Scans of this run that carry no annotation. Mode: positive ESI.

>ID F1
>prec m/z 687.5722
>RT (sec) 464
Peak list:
687.567 67
670.539 5
669.561 33
652.533 6
383.329 5
370.366 2
369.352 100
367.335 6
340.286 2
319.223 5
301.217 7
259.248 3
243.211 3
175.144 3
161.134 3
147.118 3
135.118 3
$$$$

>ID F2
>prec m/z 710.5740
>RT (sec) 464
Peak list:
710.580 51
693.547 11
675.533 11
549.483 5
465.353 2
439.343 3
437.323 5
412.316 3
411.317 4
369.352 100
325.203 8
307.190 10
289.177 2
243.209 2
$$$$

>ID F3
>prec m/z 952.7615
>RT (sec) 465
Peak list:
917.718 22
899.709 100
892.620 2
881.745 2
881.702 3
777.609 2
776.584 2
652.622 4
643.469 5
637.470 3
617.455 3
601.514 3
599.504 4
591.487 2
575.503 6
573.487 14
313.278 3
$$$$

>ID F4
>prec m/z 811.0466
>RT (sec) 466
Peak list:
811.058 3
808.020 5
793.594 6
791.629 3
790.630 13
751.580 100
750.584 8
627.587 60
626.582 7
577.518 4
369.352 5
184.073 70
$$$$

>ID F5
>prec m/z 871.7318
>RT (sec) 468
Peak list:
871.721 29
813.684 100
184.073 12
$$$$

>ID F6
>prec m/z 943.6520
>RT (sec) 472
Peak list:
943.651 100
908.707 6
890.704 4
826.536 11
812.523 3
799.511 36
782.508 8
743.447 10
742.440 3
688.389 5
686.378 4
632.333 7
608.369 4
581.344 4
580.335 3
576.505 3
564.342 16
532.210 3
525.280 2
482.229 3
476.147 3
390.202 4
362.171 8
346.177 4
320.124 4
219.174 71
217.159 4
163.112 3
$$$$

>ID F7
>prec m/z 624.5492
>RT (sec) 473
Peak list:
624.553 24
607.525 8
589.518 100
369.353 5
339.294 13
337.273 20
327.289 19
325.275 7
263.230 2
95.085 2
$$$$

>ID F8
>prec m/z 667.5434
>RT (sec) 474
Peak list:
667.545 100
570.456 1
530.465 2
369.353 48
367.350 1
367.336 2
312.301 4
311.301 8
299.204 5
259.250 4
243.215 1
221.144 2
215.185 2
207.117 1
201.171 2
189.165 1
175.147 1
161.135 3
147.116 3
135.116 2
95.089 1
$$$$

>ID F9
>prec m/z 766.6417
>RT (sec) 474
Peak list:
766.632 100
764.100 1
749.617 2
731.596 3
713.593 2
703.569 3
586.589 1
581.530 1
577.529 1
577.498 1
551.501 2
397.383 30
395.368 1
383.371 2
383.358 1
369.350 14
367.334 2
335.223 2
317.221 1
317.208 1
299.200 1
264.269 2
175.147 1
161.133 1
147.116 1
135.117 1
88.112 1
59.063 1
$$$$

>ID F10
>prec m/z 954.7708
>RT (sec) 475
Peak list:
954.763 40
919.731 16
901.727 100
883.709 2
663.497 3
645.485 4
619.470 4
601.514 2
599.513 3
575.498 3
573.486 2
$$$$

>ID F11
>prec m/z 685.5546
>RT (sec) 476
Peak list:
685.550 100
668.596 3
667.545 2
552.512 2
412.312 4
369.352 79
367.328 2
317.211 22
299.198 2
273.260 2
259.244 2
243.210 3
233.227 2
215.182 2
175.148 3
161.134 3
149.132 2
147.116 5
135.117 2
$$$$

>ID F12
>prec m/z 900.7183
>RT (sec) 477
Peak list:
900.726 100
883.697 57
882.715 4
865.740 3
865.692 29
847.708 2
847.676 11
842.668 7
813.683 33
741.562 4
627.463 8
613.486 2
611.465 4
609.443 5
609.416 2
603.558 2
589.483 17
587.458 5
585.444 4
577.531 2
575.499 6
549.489 15
313.267 2
277.218 7
275.198 2
184.078 3
179.146 2
135.129 2
$$$$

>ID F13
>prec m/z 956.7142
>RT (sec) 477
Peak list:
956.719 100
939.733 7
921.744 17
921.693 2
903.743 95
902.735 3
901.742 5
621.491 4
619.488 3
601.505 4
575.504 7
337.271 2
$$$$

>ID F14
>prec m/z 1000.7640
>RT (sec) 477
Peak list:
983.774 17
983.713 19
965.719 85
947.755 50
947.710 100
929.778 13
881.675 10
867.675 10
839.648 10
817.607 8
709.470 7
681.540 9
677.466 7
663.498 7
649.513 11
637.489 13
623.506 92
621.506 9
603.535 13
601.533 8
577.526 16
575.528 8
575.505 15
575.487 9
473.317 11
461.334 13
424.391 7
279.095 16
$$$$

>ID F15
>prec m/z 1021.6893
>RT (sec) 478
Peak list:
1021.697 14
1004.675 100
986.662 22
968.735 3
901.510 2
836.482 3
768.492 14
550.327 54
522.337 2
494.263 6
466.270 2
365.245 4
219.174 3
$$$$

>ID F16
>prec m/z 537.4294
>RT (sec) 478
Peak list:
537.427 23
504.107 8
463.488 7
370.352 2
369.353 100
354.228 9
327.989 4
327.965 6
287.273 5
282.053 7
259.245 15
247.242 7
243.215 4
159.119 6
147.113 15
135.118 3
133.107 3
111.120 5
107.089 9
105.073 4
97.101 3
81.072 6
$$$$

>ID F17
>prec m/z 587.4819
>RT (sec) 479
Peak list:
587.483 41
570.524 3
552.507 100
551.498 4
369.352 37
367.341 4
314.276 17
313.271 11
161.129 3
147.117 3
$$$$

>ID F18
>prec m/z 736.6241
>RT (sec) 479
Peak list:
719.560 16
701.549 12
463.341 5
437.324 4
369.353 100
351.216 17
333.206 8
315.196 5
243.212 2
161.133 3
147.117 2
$$$$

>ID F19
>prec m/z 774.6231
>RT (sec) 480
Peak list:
774.624 100
772.161 1
757.639 2
757.596 19
757.532 2
756.642 1
756.608 2
739.591 2
739.557 2
716.564 2
714.552 2
667.175 3
651.137 5
643.511 1
601.512 2
589.514 2
575.499 6
549.474 3
503.373 3
501.358 23
489.057 1
477.357 10
475.343 2
369.353 12
337.266 1
281.041 2
184.074 9
135.119 1
$$$$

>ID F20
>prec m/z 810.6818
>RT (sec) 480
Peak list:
808.006 2
793.631 4
792.669 100
775.668 2
728.566 6
669.597 2
648.628 7
630.615 45
612.608 15
575.515 3
477.364 4
451.335 5
369.351 9
264.269 14
262.254 9
184.074 47
88.115 2
$$$$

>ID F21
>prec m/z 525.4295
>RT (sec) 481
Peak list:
508.520 32
369.361 24
369.344 100
368.170 24
243.220 20
185.071 22
161.136 4
147.117 22
141.124 4
$$$$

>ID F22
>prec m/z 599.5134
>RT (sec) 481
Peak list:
599.515 100
564.505 1
398.382 3
339.324 2
231.101 21
59.063 16
$$$$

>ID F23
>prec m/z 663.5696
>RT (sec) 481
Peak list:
663.560 55
646.555 9
646.530 13
645.543 10
628.530 100
607.386 90
551.326 76
495.272 64
439.203 4
383.150 6
383.133 4
369.350 57
367.329 6
341.295 6
340.306 12
340.286 23
339.286 24
338.228 7
337.266 7
315.266 7
295.249 5
290.262 12
289.254 12
233.227 5
163.150 3
161.131 3
147.112 4
$$$$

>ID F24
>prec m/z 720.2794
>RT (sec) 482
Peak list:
703.564 7
685.554 31
579.534 2
369.352 100
317.211 21
299.201 2
251.164 3
161.133 2
147.117 2
$$$$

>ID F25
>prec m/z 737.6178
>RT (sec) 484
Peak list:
720.565 49
702.550 13
684.560 5
604.539 11
464.342 4
463.342 3
438.331 5
437.326 5
384.370 10
383.367 8
370.356 100
369.351 81
369.211 6
352.220 14
351.217 17
334.211 6
333.205 8
316.197 4
315.195 5
287.272 2
243.211 2
215.181 2
161.132 4
147.118 3
$$$$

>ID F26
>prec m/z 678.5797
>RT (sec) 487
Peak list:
678.574 100
661.643 4
661.521 12
661.447 4
392.882 3
384.342 8
384.328 11
383.351 8
370.358 8
369.349 42
293.170 7
288.262 3
233.220 1
88.113 27
59.064 5
$$$$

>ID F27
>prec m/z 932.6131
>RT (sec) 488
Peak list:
932.615 66
915.723 2
897.738 23
897.707 5
879.735 100
876.551 44
872.685 3
820.493 15
820.460 6
797.661 5
764.450 2
764.420 6
714.485 2
708.359 2
615.499 3
613.483 3
602.322 4
595.488 5
595.467 7
577.511 3
575.510 3
563.505 4
549.489 2
369.341 4
311.202 14
255.138 20
219.175 45
199.076 7
$$$$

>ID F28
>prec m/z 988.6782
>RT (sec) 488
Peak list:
988.677 31
971.753 5
971.683 6
970.683 6
953.743 24
935.730 13
932.615 100
928.670 6
917.724 15
876.546 53
820.493 35
764.433 12
658.387 4
643.470 3
605.531 5
603.526 4
602.331 3
579.521 4
577.522 19
575.506 7
423.331 5
369.348 8
367.289 3
367.262 9
311.201 53
255.138 36
219.174 43
199.076 9
$$$$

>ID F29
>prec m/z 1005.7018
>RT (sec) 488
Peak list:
1005.704 100
988.678 10
952.744 3
932.614 50
876.551 27
820.490 12
764.422 6
714.465 1
714.437 1
708.362 1
658.384 1
602.330 2
423.323 5
367.262 5
311.201 30
255.138 17
219.175 20
199.075 4
$$$$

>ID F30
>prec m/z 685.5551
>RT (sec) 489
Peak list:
685.557 61
535.421 5
490.055 4
476.010 3
430.091 74
429.089 39
401.985 6
400.985 5
369.352 100
360.028 7
359.027 7
356.070 27
355.072 22
342.018 36
341.018 31
325.986 3
317.212 25
282.051 4
281.049 7
268.000 4
267.000 5
225.043 4
222.085 6
221.084 12
207.032 6
147.118 3
147.065 3
73.049 3
$$$$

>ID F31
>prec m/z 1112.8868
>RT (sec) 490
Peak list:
1112.878 38
722.605 29
721.590 6
705.573 5
704.571 6
687.569 47
686.554 4
685.556 3
669.559 13
537.426 14
535.448 12
391.290 3
370.354 6
369.352 100
367.339 9
319.224 5
317.212 2
301.217 3
$$$$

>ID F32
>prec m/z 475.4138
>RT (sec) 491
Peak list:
475.412 72
419.352 100
419.236 18
417.976 8
415.270 3
363.172 9
205.124 10
167.071 37
163.109 16
149.060 72
121.065 3
107.051 49
$$$$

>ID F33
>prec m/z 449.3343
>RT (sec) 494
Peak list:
449.338 100
428.346 8
410.326 26
135.117 2
59.063 99
$$$$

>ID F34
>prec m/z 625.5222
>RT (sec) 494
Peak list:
625.522 100
300.053 8
296.104 5
257.118 20
225.040 3
221.089 11
59.063 24
$$$$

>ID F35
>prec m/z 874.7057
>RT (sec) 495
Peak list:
857.675 2
816.701 100
815.698 6
629.475 3
603.462 4
577.450 3
547.475 3
184.073 12
$$$$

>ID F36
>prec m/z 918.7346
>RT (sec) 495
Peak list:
918.733 100
901.721 13
900.711 1
883.737 3
883.694 15
883.642 2
865.691 4
817.730 5
817.697 5
645.475 8
629.503 3
627.469 2
627.451 3
621.455 2
619.462 4
603.456 2
601.452 5
577.526 11
575.502 5
551.512 2
551.490 2
549.483 3
479.387 1
371.322 2
367.334 1
307.198 2
184.071 2
104.107 1
$$$$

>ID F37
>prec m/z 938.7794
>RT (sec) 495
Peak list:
921.706 3
903.731 2
548.506 49
531.476 6
475.414 34
419.355 27
408.314 3
391.286 100
279.159 9
261.155 4
167.072 4
167.034 6
149.060 3
149.023 14
113.134 2
$$$$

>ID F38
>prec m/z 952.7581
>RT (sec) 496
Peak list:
952.755 100
935.719 2
917.725 24
899.712 30
819.654 3
817.639 2
807.659 1
793.597 1
661.483 6
643.470 1
637.483 4
635.461 2
623.502 2
617.450 1
601.518 3
599.505 2
575.504 45
573.475 1
563.402 1
525.417 1
489.348 1
307.209 1
289.200 1
$$$$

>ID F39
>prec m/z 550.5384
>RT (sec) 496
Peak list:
533.486 19
477.420 100
476.418 28
475.414 3
421.358 61
420.355 37
419.353 6
206.124 2
169.076 4
168.074 8
167.070 14
164.114 4
163.112 4
151.066 5
150.064 16
149.060 22
108.054 6
107.050 12
$$$$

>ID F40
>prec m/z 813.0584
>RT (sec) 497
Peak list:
813.066 2
809.573 2
808.583 3
795.674 7
795.637 4
794.688 100
794.619 3
788.572 2
671.624 3
650.653 3
650.635 5
632.632 50
614.630 13
605.540 7
479.367 2
369.352 5
282.281 2
282.273 3
264.270 25
252.271 3
184.073 25
$$$$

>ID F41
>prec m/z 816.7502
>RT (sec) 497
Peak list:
814.073 7
798.690 11
185.076 26
184.073 100
125.000 4
$$$$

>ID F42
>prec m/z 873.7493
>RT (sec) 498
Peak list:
873.742 33
815.697 100
778.605 3
654.617 2
184.073 13
$$$$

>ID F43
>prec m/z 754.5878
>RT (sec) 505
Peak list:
754.592 77
737.555 3
736.589 3
719.543 28
701.535 2
401.326 2
369.352 100
351.201 4
259.242 3
243.210 2
175.149 2
161.133 4
147.117 3
135.117 2
$$$$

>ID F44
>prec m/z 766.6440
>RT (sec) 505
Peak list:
766.652 100
731.598 2
713.591 1
605.550 2
577.521 23
493.389 30
467.374 24
397.383 29
395.370 1
369.355 3
335.227 1
317.210 1
299.202 1
175.150 1
161.133 1
149.136 1
147.118 1
135.118 1
$$$$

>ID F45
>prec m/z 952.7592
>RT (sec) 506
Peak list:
952.752 100
935.734 5
917.719 25
899.708 14
851.688 1
817.625 1
779.604 1
767.599 2
765.597 1
661.491 4
637.476 4
635.467 3
630.484 1
625.524 1
623.512 1
615.500 1
613.478 1
603.538 1
601.520 8
599.507 5
589.486 2
577.517 2
575.500 8
573.485 1
533.416 1
467.369 1
313.275 1
277.218 1
$$$$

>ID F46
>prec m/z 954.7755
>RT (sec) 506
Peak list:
954.768 100
937.736 4
919.735 33
901.728 38
883.740 1
861.699 2
821.673 1
811.640 1
809.650 1
795.611 2
663.497 7
645.489 1
639.482 1
637.483 5
619.473 1
617.506 1
615.497 2
603.537 10
601.513 3
599.508 2
589.478 1
577.518 35
576.513 1
575.506 3
539.406 1
489.358 1
339.285 2
307.207 2
$$$$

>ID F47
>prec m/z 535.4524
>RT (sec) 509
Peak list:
535.447 100
517.516 55
423.457 3
369.347 14
367.328 8
332.217 5
295.284 4
285.329 2
283.313 2
283.278 6
282.281 5
275.203 3
271.285 4
265.272 33
264.268 18
252.272 3
211.143 4
163.149 2
149.133 2
147.115 2
135.121 1
131.088 1
95.085 3
83.086 3
57.074 2
$$$$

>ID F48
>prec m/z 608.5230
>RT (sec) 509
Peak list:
608.527 26
591.612 4
573.587 11
548.459 6
545.454 22
529.461 100
473.395 48
370.343 7
369.359 9
276.174 9
259.165 5
203.104 20
161.095 35
111.117 5
$$$$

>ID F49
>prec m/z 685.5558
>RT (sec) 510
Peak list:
685.556 100
667.638 5
667.552 4
650.567 3
381.315 3
370.356 3
369.351 96
367.341 2
317.213 40
299.198 5
287.283 3
273.258 2
243.211 3
203.182 2
175.147 2
161.132 4
149.131 3
147.115 3
$$$$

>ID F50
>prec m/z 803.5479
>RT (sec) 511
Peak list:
803.548 100
786.629 64
785.675 2
785.602 2
768.626 2
743.573 2
743.512 2
743.469 2
578.546 6
578.517 29
577.539 2
577.517 7
576.497 2
530.393 26
529.389 14
504.374 11
503.370 6
435.199 5
413.266 15
393.192 6
375.184 32
370.354 4
369.355 5
357.174 14
247.243 2
191.111 2
185.077 2
184.074 10
$$$$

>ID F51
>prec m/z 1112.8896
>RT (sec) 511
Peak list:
1112.880 32
1095.719 5
722.607 87
705.583 4
687.568 26
686.560 2
669.558 6
537.427 5
535.451 2
391.284 2
369.351 100
367.341 2
319.226 13
301.218 6
$$$$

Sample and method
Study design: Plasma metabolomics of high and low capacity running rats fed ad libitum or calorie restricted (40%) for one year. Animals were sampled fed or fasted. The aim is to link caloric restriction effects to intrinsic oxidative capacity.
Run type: pooled QC
Method: reversed phase LC-QTOF
Study: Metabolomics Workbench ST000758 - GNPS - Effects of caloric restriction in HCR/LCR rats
